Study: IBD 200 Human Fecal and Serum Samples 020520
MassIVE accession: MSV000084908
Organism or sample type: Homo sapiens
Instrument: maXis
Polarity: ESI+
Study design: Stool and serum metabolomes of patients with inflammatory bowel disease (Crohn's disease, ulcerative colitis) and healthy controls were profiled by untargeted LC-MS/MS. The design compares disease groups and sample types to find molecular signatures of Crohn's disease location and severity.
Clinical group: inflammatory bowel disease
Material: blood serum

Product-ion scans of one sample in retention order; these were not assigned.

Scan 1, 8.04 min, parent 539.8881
319.196  0.31 / 320.198  0.10 / 321.211  0.31 / 337.205  0.30 / 339.222  0.29 / 398.766  0.13 / 399.290  0.08 / 399.764  0.11 / 478.329  1.00 / 479.330  0.39

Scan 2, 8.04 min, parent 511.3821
162.945  0.04 / 239.146  0.08 / 362.259  0.26 / 362.761  0.11 / 371.265  1.00 / 371.767  0.32 / 372.264  0.17 / 372.769  0.04 / 380.269  0.22 / 380.767  0.06

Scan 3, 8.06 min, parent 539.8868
319.197  0.24 / 321.210  0.18 / 337.209  0.14 / 339.223  0.28 / 357.235  0.08 / 399.771  0.13 / 400.270  0.08 / 478.329  1.00 / 479.332  0.34 / 537.334  0.21

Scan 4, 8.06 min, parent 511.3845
86.097  0.07 / 171.104  0.09 / 362.259  0.30 / 362.763  0.16 / 371.265  1.00 / 371.766  0.27 / 372.272  0.07 / 380.273  0.18 / 380.772  0.06 / 478.332  0.09

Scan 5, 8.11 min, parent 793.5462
184.073  1.00 / 185.081  0.13 / 725.555  0.22 / 726.559  0.08 / 780.547  0.07 / 783.561  0.06 / 789.612  0.09 / 789.660  0.07 / 790.585  0.08 / 791.546  0.06

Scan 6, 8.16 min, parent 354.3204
82.068  0.08 / 86.099  0.13 / 98.986  0.07 / 125.001  0.23 / 166.064  0.11 / 184.074  1.00 / 185.076  0.10 / 236.237  0.11 / 264.269  0.45 / 265.275  0.12

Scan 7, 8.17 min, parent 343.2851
86.098  0.07 / 98.984  0.06 / 125.002  0.11 / 184.074  1.00 / 236.238  0.14 / 256.263  0.04 / 264.270  0.55 / 265.274  0.08

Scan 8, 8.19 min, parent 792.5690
184.075  1.00 / 185.077  0.13 / 186.079  0.04 / 725.558  0.14 / 726.554  0.08 / 788.598  0.09 / 788.665  0.11 / 789.553  0.07 / 789.610  0.08 / 789.675  0.07

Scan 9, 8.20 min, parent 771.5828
146.983  0.05 / 164.008  0.03 / 184.074  1.00 / 185.078  0.10 / 186.079  0.01 / 385.274  0.10 / 386.277  0.02 / 390.275  0.03 / 768.563  0.02 / 769.597  0.02

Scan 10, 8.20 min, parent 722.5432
86.097  0.04 / 147.106  0.04 / 184.074  0.26 / 185.075  0.05 / 542.489  0.09 / 543.488  0.06 / 666.482  1.00 / 667.487  0.26 / 668.504  0.05 / 720.476  0.10

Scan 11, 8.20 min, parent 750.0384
184.074  0.23 / 361.275  1.00 / 362.277  0.17 / 364.262  0.13 / 385.273  0.25 / 392.292  0.36 / 605.548  0.16 / 606.550  0.15 / 611.541  0.16 / 612.546  0.10

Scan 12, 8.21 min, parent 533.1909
133.105  0.05 / 161.097  0.49 / 164.015  0.08 / 175.112  0.20 / 176.118  0.05 / 231.175  1.00 / 232.179  0.14 / 382.185  0.34 / 383.188  0.13 / 384.192  0.08

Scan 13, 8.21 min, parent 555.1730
293.097  0.08 / 404.165  1.00 / 405.168  0.17 / 406.174  0.06 / 479.334  0.07 / 555.174  0.45

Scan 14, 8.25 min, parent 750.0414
184.075  0.22 / 361.274  1.00 / 362.278  0.14 / 364.264  0.09 / 385.274  0.35 / 386.275  0.08 / 392.289  0.33 / 605.548  0.20 / 606.555  0.10 / 611.537  0.20

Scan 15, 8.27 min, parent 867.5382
603.544  0.12 / 604.542  0.06 / 605.555  0.06 / 625.516  0.05 / 726.557  0.05 / 782.570  0.09 / 783.580  0.06 / 806.570  0.12 / 807.569  0.06 / 867.540  1.00

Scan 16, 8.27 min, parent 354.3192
82.064  0.07 / 86.098  0.16 / 98.987  0.06 / 125.001  0.38 / 166.065  0.07 / 184.074  1.00 / 185.079  0.08 / 236.237  0.15 / 264.267  0.32 / 265.267  0.05

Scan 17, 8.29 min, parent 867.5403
184.073  0.05 / 604.542  0.04 / 725.564  0.04 / 747.490  0.03 / 780.549  0.05 / 802.524  0.05 / 806.565  0.05 / 807.570  0.07 / 808.581  0.04 / 867.539  1.00

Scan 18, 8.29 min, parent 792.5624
184.075  1.00 / 185.078  0.11 / 725.553  0.09 / 780.550  0.07 / 788.606  0.15 / 788.667  0.13 / 789.549  0.07 / 789.610  0.08 / 789.668  0.07 / 792.568  0.23

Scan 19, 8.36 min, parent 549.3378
265.094  0.03 / 295.194  0.07 / 313.200  0.04 / 321.208  0.03 / 343.194  0.06 / 344.197  0.06 / 351.170  0.03 / 478.335  0.06 / 547.425  0.03 / 549.339  1.00

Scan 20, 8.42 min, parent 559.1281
86.098  0.03 / 313.201  0.03 / 341.179  0.03 / 343.012  0.03 / 357.067  0.08 / 557.363  0.04 / 559.129  1.00

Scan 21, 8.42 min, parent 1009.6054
743.464  0.08 / 780.563  0.06 / 782.553  0.05 / 802.531  0.29 / 803.547  0.07 / 806.580  0.11 / 835.671  0.06 / 1009.601  1.00

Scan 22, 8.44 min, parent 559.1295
123.119  0.03 / 207.033  0.04 / 209.029  0.03 / 225.057  0.06 / 281.055  0.02 / 283.049  0.04 / 285.012  0.03 / 357.065  0.03 / 373.098  0.03 / 559.131  1.00

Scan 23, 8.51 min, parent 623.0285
393.971  0.15 / 413.978  0.05 / 415.972  0.12 / 455.988  0.08 / 475.994  0.13 / 477.987  0.28 / 540.004  0.75 / 541.004  0.09 / 558.014  0.20 / 623.031  1.00

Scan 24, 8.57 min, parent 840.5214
146.981  0.05 / 184.074  1.00 / 577.523  0.05 / 723.486  0.06 / 780.546  0.11 / 782.565  0.16 / 783.563  0.07 / 836.615  0.17 / 837.624  0.11 / 838.631  0.05

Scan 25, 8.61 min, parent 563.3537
309.169  0.04 / 319.206  0.04 / 321.213  0.04 / 339.249  0.09 / 340.255  0.04 / 478.331  0.06 / 560.131  0.03 / 563.353  1.00

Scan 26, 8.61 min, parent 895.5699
184.074  0.07 / 478.324  0.06 / 782.559  0.24 / 806.567  0.06 / 808.573  0.06 / 828.540  0.07 / 832.591  0.07 / 833.640  0.06 / 835.660  0.16 / 895.570  1.00

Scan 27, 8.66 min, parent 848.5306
89.060  0.07 / 184.074  1.00 / 478.328  0.08 / 479.326  0.07 / 780.555  0.15 / 781.552  0.14 / 782.572  0.44 / 783.566  0.33 / 788.551  0.10 / 846.629  0.12

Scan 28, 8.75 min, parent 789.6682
184.074  1.00 / 185.077  0.08 / 186.078  0.02 / 785.584  0.13 / 786.594  0.35 / 787.599  0.19 / 787.661  0.12 / 789.668  0.02

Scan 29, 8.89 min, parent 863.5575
184.072  0.33 / 601.520  0.18 / 603.532  1.00 / 604.539  0.48 / 747.493  0.21 / 804.554  0.16 / 806.558  0.61 / 807.562  0.22 / 807.626  0.15 / 808.577  0.23

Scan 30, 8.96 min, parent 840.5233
146.983  0.09 / 184.074  1.00 / 723.484  0.06 / 780.552  0.06 / 782.558  0.11 / 783.565  0.05 / 836.601  0.10 / 836.641  0.07 / 837.624  0.09 / 837.685  0.05

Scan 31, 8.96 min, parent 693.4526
133.089  0.09 / 184.075  0.19 / 311.292  0.06 / 345.203  0.07 / 478.339  0.06 / 502.335  0.06 / 575.702  0.05 / 637.378  0.05 / 693.452  1.00

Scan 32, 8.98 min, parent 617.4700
138.056  0.16 / 264.269  0.19 / 337.237  0.13 / 415.967  0.19 / 455.990  0.15 / 477.984  0.29 / 540.004  0.88 / 558.015  0.30 / 615.455  0.14 / 617.471  1.00

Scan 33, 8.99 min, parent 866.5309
184.075  0.17 / 603.534  1.00 / 604.533  0.60 / 747.497  0.16 / 749.512  0.18 / 805.551  0.15 / 806.565  0.45 / 808.578  0.53 / 809.586  0.19 / 809.647  0.14

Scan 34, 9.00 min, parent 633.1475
149.047  0.01 / 223.066  0.02 / 225.047  0.01 / 283.052  0.02 / 355.071  0.03 / 356.069  0.03 / 357.064  0.05 / 373.099  0.01 / 374.103  0.01 / 633.146  1.00

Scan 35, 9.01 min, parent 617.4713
264.274  0.20 / 339.251  0.33 / 393.972  0.28 / 415.979  0.19 / 475.990  0.23 / 477.988  0.31 / 540.006  1.00 / 558.019  0.38 / 615.465  0.19 / 617.472  0.93

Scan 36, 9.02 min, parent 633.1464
73.049  0.02 / 223.063  0.03 / 268.996  0.02 / 282.054  0.02 / 341.019  0.03 / 355.071  0.02 / 356.072  0.04 / 357.061  0.05 / 631.481  0.03 / 633.149  1.00

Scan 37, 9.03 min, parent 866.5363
184.075  0.23 / 602.527  0.13 / 603.532  1.00 / 604.530  0.28 / 806.563  0.30 / 807.565  0.14 / 808.581  0.74 / 809.579  0.34 / 864.525  0.17 / 866.530  0.25

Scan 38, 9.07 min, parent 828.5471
146.982  0.23 / 184.074  0.80 / 623.501  0.13 / 645.482  0.72 / 646.486  0.29 / 769.475  0.74 / 770.474  0.41 / 771.484  0.10 / 773.505  0.09 / 828.546  1.00

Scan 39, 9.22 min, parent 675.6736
97.102  0.06 / 111.117  0.05 / 135.119  0.05 / 184.074  1.00 / 185.077  0.06 / 303.304  0.13 / 304.308  0.04 / 321.315  0.20 / 338.342  0.80 / 339.344  0.22

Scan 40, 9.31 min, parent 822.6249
146.982  0.12 / 184.074  1.00 / 185.076  0.06 / 645.482  0.19 / 759.526  0.08 / 769.477  0.20 / 809.580  0.04 / 818.602  0.05 / 819.608  0.07 / 822.631  0.06

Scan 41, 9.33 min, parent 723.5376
184.073  1.00 / 185.075  0.13 / 337.272  0.18 / 361.272  0.31 / 585.520  0.39 / 586.529  0.21 / 664.466  0.34 / 720.582  0.50 / 721.577  0.21 / 723.537  0.92

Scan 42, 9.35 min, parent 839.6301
86.097  0.02 / 184.074  1.00 / 185.077  0.10 / 186.077  0.02 / 776.588  0.02 / 777.594  0.02 / 835.596  0.07 / 836.605  0.10 / 837.654  0.02 / 839.632  0.04

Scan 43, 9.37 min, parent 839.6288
184.074  1.00 / 185.077  0.10 / 186.078  0.02 / 777.591  0.02 / 835.602  0.10 / 836.520  0.03 / 836.606  0.09 / 837.518  0.02 / 837.613  0.03 / 839.627  0.04

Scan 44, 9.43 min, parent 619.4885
331.954  0.12 / 393.966  0.22 / 413.974  0.14 / 415.972  0.14 / 455.991  0.16 / 475.992  0.21 / 477.990  0.36 / 540.005  1.00 / 558.017  0.34 / 619.489  0.18

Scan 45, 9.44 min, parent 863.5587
184.074  0.42 / 264.268  0.24 / 520.510  0.48 / 521.511  0.18 / 603.528  1.00 / 604.534  0.35 / 749.501  0.27 / 808.576  0.39 / 809.585  0.21 / 860.599  0.19

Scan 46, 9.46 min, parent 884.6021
184.072  0.04 / 283.020  0.19 / 284.002  0.03 / 305.981  0.06 / 603.528  0.03 / 604.543  0.02 / 627.530  0.05 / 816.560  0.03 / 881.547  0.02 / 884.601  1.00

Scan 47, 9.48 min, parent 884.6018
184.076  0.03 / 283.018  0.17 / 284.022  0.03 / 305.981  0.04 / 603.527  0.04 / 625.524  0.03 / 627.539  0.03 / 769.473  0.03 / 828.551  0.04 / 884.600  1.00

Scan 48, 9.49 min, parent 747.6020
184.074  1.00 / 185.076  0.10 / 359.258  0.33 / 360.262  0.06 / 361.273  0.04 / 387.290  0.03 / 392.292  0.11 / 609.523  0.04 / 611.539  0.04 / 744.551  0.04

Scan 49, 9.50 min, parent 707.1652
86.097  0.01 / 125.002  0.03 / 184.074  1.00 / 185.077  0.08 / 186.077  0.02 / 356.075  0.01 / 357.065  0.02 / 707.165  0.42

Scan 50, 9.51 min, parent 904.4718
184.074  0.11 / 284.001  0.07 / 305.981  1.00 / 306.983  0.07 / 602.250  0.08 / 836.616  0.08 / 836.660  0.07 / 900.697  0.08 / 902.699  0.07 / 904.464  0.39

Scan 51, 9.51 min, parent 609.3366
97.102  0.05 / 184.077  0.20 / 266.287  0.09 / 607.330  0.09 / 609.337  1.00

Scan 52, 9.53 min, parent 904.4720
184.070  0.11 / 303.982  0.08 / 305.981  1.00 / 306.978  0.10 / 307.988  0.06 / 602.247  0.08 / 603.253  0.05 / 802.519  0.06 / 832.576  0.07 / 904.470  0.86

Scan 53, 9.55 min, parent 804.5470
86.097  0.07 / 146.983  0.19 / 184.074  1.00 / 621.482  0.38 / 622.485  0.16 / 625.514  0.07 / 745.475  0.40 / 746.479  0.18 / 749.501  0.08 / 804.547  0.60

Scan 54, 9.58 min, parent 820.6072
86.099  0.04 / 184.074  1.00 / 185.077  0.08 / 757.501  0.12 / 758.511  0.11 / 759.524  0.07 / 816.587  0.07 / 817.589  0.11 / 818.597  0.09 / 820.613  0.05

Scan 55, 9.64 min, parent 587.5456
264.270  0.04 / 558.005  0.03 / 585.416  0.03 / 587.546  1.00

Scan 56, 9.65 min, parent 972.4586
745.480  0.14 / 746.475  0.08 / 804.547  1.00 / 805.550  0.46 / 806.583  0.11 / 808.570  0.20 / 809.591  0.04 / 809.637  0.05 / 836.654  0.05 / 904.478  0.07

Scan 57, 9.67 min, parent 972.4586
621.475  0.07 / 622.483  0.06 / 745.470  0.14 / 746.491  0.08 / 804.543  1.00 / 805.549  0.78 / 806.556  0.20 / 808.573  0.19 / 833.646  0.07 / 970.494  0.06

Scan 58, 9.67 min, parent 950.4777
184.074  1.00 / 782.566  0.42 / 783.568  0.26 / 784.565  0.10 / 786.589  0.12 / 804.552  0.32 / 805.546  0.20 / 808.586  0.18 / 809.597  0.09 / 904.477  0.09

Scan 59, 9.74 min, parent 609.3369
138.063  0.08 / 181.084  0.05 / 184.074  0.08 / 223.066  0.05 / 266.282  0.16 / 267.288  0.11 / 357.069  0.05 / 588.606  0.16 / 607.314  0.09 / 609.337  1.00

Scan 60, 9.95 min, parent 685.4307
184.073  1.00 / 237.109  0.06 / 251.121  0.06 / 267.125  0.05 / 389.196  0.07 / 445.291  0.05 / 683.339  0.08 / 683.427  0.05 / 683.545  0.05 / 685.431  0.33

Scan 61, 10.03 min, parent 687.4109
109.101  0.02 / 184.073  1.00 / 185.077  0.03 / 211.094  0.02 / 339.287  0.03 / 414.289  0.04 / 685.366  0.05 / 685.431  0.32 / 685.555  0.03 / 687.410  0.51

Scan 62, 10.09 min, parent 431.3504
137.060  0.13 / 149.095  0.12 / 151.076  0.21 / 163.112  0.13 / 165.091  1.00 / 166.094  0.13 / 167.071  0.50 / 177.090  0.16 / 191.108  0.14 / 205.123  0.23

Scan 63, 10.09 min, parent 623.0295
262.253  0.34 / 263.255  0.11 / 331.954  0.10 / 413.973  0.08 / 475.989  0.15 / 477.990  0.26 / 540.003  0.75 / 541.003  0.10 / 558.014  0.20 / 623.029  1.00

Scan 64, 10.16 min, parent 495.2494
123.043  0.10 / 179.067  0.06 / 187.038  1.00 / 188.041  0.12 / 193.090  0.07 / 253.103  0.07 / 323.143  0.08 / 453.332  0.17 / 493.246  0.08 / 495.254  0.08

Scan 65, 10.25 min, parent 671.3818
123.039  0.05 / 235.130  0.06 / 254.286  0.05 / 262.252  0.05 / 338.346  0.11 / 506.237  0.05 / 671.380  1.00

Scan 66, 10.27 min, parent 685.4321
74.006  0.04 / 104.108  0.06 / 184.073  1.00 / 185.081  0.05 / 223.064  0.05 / 347.144  0.05 / 365.186  0.05 / 411.099  0.05 / 683.556  0.06 / 685.436  0.49

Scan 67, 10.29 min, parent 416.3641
122.076  0.05 / 123.079  0.06 / 150.068  0.31 / 151.076  1.00 / 152.081  0.17 / 164.083  0.04 / 177.092  0.07 / 191.105  0.14 / 205.120  0.04 / 416.362  0.14

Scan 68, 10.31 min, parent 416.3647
122.072  0.03 / 123.082  0.08 / 150.068  0.19 / 151.076  1.00 / 152.081  0.12 / 163.074  0.03 / 177.091  0.03 / 191.108  0.19 / 192.111  0.03 / 416.364  0.11

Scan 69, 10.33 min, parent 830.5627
86.098  0.21 / 146.982  0.33 / 184.073  1.00 / 647.497  0.77 / 648.496  0.26 / 649.508  0.15 / 771.486  0.53 / 772.489  0.29 / 773.507  0.16 / 830.559  0.75

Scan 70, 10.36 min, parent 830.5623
146.982  0.32 / 184.074  0.90 / 647.496  0.61 / 648.503  0.23 / 649.510  0.20 / 771.490  0.69 / 772.499  0.31 / 773.500  0.22 / 828.554  0.10 / 830.564  1.00

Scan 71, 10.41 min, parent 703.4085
184.073  1.00 / 185.079  0.06 / 645.362  0.12 / 671.379  0.35 / 672.386  0.15 / 685.402  0.06 / 701.379  0.08 / 701.432  0.07 / 701.619  0.06 / 703.410  0.11

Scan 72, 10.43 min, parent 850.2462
184.073  0.21 / 223.065  0.23 / 297.082  0.17 / 299.063  0.17 / 355.068  1.00 / 356.069  0.37 / 357.069  0.23 / 371.099  0.72 / 372.097  0.16 / 429.088  0.34

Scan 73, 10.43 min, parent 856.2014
184.072  0.40 / 281.051  0.14 / 301.055  0.15 / 355.066  0.25 / 356.071  0.23 / 357.066  0.42 / 373.100  0.24 / 430.096  0.14 / 431.084  0.16 / 856.198  1.00

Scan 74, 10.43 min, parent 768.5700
125.000  0.03 / 184.074  1.00 / 185.077  0.07 / 186.079  0.04 / 341.305  0.04 / 624.506  0.08 / 627.533  0.17 / 628.530  0.10 / 765.538  0.03 / 768.580  0.07

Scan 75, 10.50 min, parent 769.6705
125.002  0.03 / 179.001  0.07 / 184.074  1.00 / 185.078  0.09 / 194.997  0.03 / 341.302  0.05 / 435.272  0.03 / 627.529  0.18 / 628.530  0.07 / 769.669  0.20

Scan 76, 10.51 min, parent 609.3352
73.047  0.09 / 124.086  0.06 / 138.136  0.07 / 223.068  0.08 / 285.008  0.06 / 311.146  0.06 / 340.359  0.06 / 355.069  0.16 / 356.066  0.07 / 609.334  1.00

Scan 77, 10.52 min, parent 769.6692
179.003  0.04 / 184.074  1.00 / 185.077  0.10 / 194.998  0.05 / 341.303  0.05 / 627.529  0.11 / 628.537  0.12 / 766.521  0.03 / 766.558  0.03 / 769.666  0.28

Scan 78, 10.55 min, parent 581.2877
179.106  0.07 / 186.061  0.07 / 237.109  0.11 / 266.282  0.28 / 267.293  0.08 / 452.361  1.00 / 453.364  0.31 / 578.652  0.09 / 579.342  0.13 / 581.283  0.08

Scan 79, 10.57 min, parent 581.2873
237.119  0.07 / 266.283  0.39 / 267.286  0.09 / 312.326  0.10 / 313.325  0.07 / 452.359  1.00 / 453.363  0.24 / 560.581  0.12 / 561.577  0.06 / 579.678  0.07

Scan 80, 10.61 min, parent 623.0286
393.968  0.18 / 413.973  0.13 / 415.971  0.10 / 455.988  0.18 / 475.993  0.21 / 477.989  0.49 / 540.004  0.95 / 541.008  0.13 / 558.009  0.19 / 623.029  1.00

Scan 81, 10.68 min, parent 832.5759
146.980  0.40 / 184.074  0.44 / 647.497  0.54 / 648.506  0.28 / 649.509  0.50 / 771.484  0.45 / 773.499  0.49 / 774.499  0.22 / 830.562  1.00 / 832.577  0.59

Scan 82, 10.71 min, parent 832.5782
146.982  0.47 / 184.072  0.67 / 647.495  0.43 / 649.506  0.39 / 771.490  0.50 / 772.488  0.23 / 773.502  0.47 / 774.515  0.25 / 830.561  0.96 / 832.573  1.00

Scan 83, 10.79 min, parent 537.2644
221.116  0.05 / 236.237  0.12 / 237.108  0.08 / 252.268  0.07 / 256.258  0.07 / 264.268  1.00 / 265.271  0.27 / 282.279  0.31 / 283.282  0.09 / 535.284  0.07

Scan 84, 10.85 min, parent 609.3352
123.044  0.10 / 236.234  0.43 / 237.239  0.08 / 250.252  0.21 / 254.248  0.15 / 264.265  0.09 / 323.145  0.09 / 607.291  0.11 / 607.384  0.07 / 609.334  1.00

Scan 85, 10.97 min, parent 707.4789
184.072  0.19 / 184.984  0.04 / 335.124  0.05 / 379.162  0.06 / 409.142  0.05 / 409.204  0.04 / 639.490  1.00 / 640.494  0.26 / 641.501  0.08 / 669.396  0.04

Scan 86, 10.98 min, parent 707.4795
184.071  0.11 / 281.097  0.06 / 355.123  0.05 / 528.465  0.08 / 639.490  1.00 / 640.493  0.52 / 641.492  0.11 / 669.395  0.09 / 670.401  0.05 / 707.469  0.05

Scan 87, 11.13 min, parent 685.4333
80.945  0.08 / 111.002  0.06 / 184.072  0.07 / 197.075  0.13 / 226.944  0.06 / 311.145  0.07 / 347.114  0.06 / 371.191  0.06 / 683.430  0.09 / 685.425  1.00

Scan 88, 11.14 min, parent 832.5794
146.981  0.23 / 647.491  0.24 / 649.504  0.56 / 650.511  0.18 / 771.483  0.25 / 772.484  0.16 / 773.500  0.49 / 774.506  0.22 / 830.555  0.31 / 832.570  1.00

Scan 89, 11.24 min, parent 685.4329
685.426  1.00

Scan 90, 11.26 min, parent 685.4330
685.427  1.00

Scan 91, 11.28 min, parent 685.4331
685.427  1.00

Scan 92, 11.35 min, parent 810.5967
146.980  0.06 / 184.071  1.00 / 185.075  0.08 / 186.074  0.02 / 603.521  0.02 / 625.524  0.03 / 749.498  0.03 / 750.500  0.02 / 807.626  0.02 / 808.567  0.11

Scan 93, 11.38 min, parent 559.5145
123.042  0.05 / 137.055  0.02 / 181.078  0.03 / 299.150  0.02 / 330.987  0.03 / 489.291  0.02 / 501.471  0.02 / 503.411  0.03 / 557.446  0.03 / 559.509  1.00

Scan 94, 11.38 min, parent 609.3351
103.012  0.06 / 164.076  0.07 / 209.077  0.06 / 223.088  0.07 / 237.107  0.11 / 325.155  0.10 / 327.172  0.07 / 351.171  0.10 / 607.315  0.13 / 609.329  1.00

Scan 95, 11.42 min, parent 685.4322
90.979  0.02 / 239.091  0.01 / 283.112  0.01 / 615.489  0.37 / 616.493  0.14 / 617.506  0.03 / 683.342  0.02 / 683.571  0.02 / 683.620  0.03 / 685.426  1.00

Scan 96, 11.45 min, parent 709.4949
64.978  0.03 / 177.090  0.03 / 209.079  0.05 / 293.131  0.02 / 325.204  0.03 / 641.499  1.00 / 642.504  0.44 / 643.514  0.12 / 644.512  0.05 / 707.385  0.04

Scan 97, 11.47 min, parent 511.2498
90.977  0.25 / 123.041  0.45 / 177.087  0.24 / 181.082  0.26 / 209.076  0.33 / 223.093  0.24 / 267.117  0.35 / 508.579  0.29 / 509.253  1.00 / 511.247  0.36

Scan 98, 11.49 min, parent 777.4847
86.096  0.13 / 146.980  0.73 / 184.072  0.24 / 575.498  0.32 / 597.476  0.98 / 598.480  0.22 / 641.500  0.24 / 642.505  0.13 / 721.467  1.00 / 722.462  0.23

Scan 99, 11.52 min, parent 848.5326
86.097  0.08 / 146.981  0.08 / 597.478  0.21 / 615.492  0.10 / 616.482  0.05 / 721.475  0.26 / 722.470  0.14 / 780.540  1.00 / 781.542  0.51 / 782.542  0.12

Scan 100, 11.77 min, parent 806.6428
146.981  0.07 / 184.072  1.00 / 621.476  0.05 / 625.501  0.04 / 626.511  0.04 / 672.614  0.09 / 745.462  0.08 / 749.490  0.10 / 804.537  0.07 / 806.633  0.29
